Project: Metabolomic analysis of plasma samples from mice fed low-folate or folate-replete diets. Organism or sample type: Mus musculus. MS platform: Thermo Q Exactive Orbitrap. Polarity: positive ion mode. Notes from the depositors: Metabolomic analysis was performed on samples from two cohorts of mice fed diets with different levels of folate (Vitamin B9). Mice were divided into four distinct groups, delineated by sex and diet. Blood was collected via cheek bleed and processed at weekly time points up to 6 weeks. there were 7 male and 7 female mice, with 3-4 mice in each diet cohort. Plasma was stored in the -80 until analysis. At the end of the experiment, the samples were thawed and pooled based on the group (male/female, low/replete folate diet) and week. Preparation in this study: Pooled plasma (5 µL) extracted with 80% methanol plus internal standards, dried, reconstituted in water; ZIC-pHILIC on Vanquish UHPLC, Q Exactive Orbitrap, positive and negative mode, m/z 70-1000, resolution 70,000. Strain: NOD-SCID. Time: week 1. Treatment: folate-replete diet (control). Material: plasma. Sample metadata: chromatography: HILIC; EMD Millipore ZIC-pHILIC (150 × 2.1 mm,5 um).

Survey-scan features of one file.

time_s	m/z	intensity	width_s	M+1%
382	290.269	1.8e5	60	-
382	772.242	1.7e5	16	-
382	856.580	1.7e5	46	-
382	141.063	1.6e5	15	-
382	156.123	1.3e5	8	-
383	87.399	4.7e5	62	-
383	757.554	3.6e5	56	-
383	86.951	3.2e5	20	-
383	89.618	2.2e5	55	-
383	811.664	2.1e5	35	-
383	417.188	1.7e5	20	-
383	87.063	1.6e5	50	-
383	158.076	1.4e5	12	-
383	92.008	1.3e5	20	-
383	92.732	1.1e5	82	-
383	132.044	1.1e5	9	-
384	117.057	9.7e5	15	-
384	813.618	9.1e5	104	-
384	206.095	6.6e5	18	-
384	896.112	4.2e5	15	-
384	87.026	4.0e5	14	-
384	87.511	2.4e5	20	-
384	74.096	1.5e5	49	-
384	131.962	9.1e4	6	-
385	249.061	1.1e6	22	-
385	189.068	9.0e5	16	-
385	115.054	8.8e5	16	11
385	107.065	3.8e5	15	-
385	813.682	3.4e5	56	45
385	265.155	3.3e5	18	-
385	134.031	3.2e5	14	-
385	140.118	3.0e5	39	-
385	108.060	2.3e5	10	-
385	111.059	2.1e5	16	-
385	144.985	2.1e5	12	-
385	217.994	2.0e5	9	-
385	421.200	1.9e5	13	-
385	831.571	1.9e5	22	-
385	226.107	1.8e5	15	-
385	117.070	1.6e5	10	-
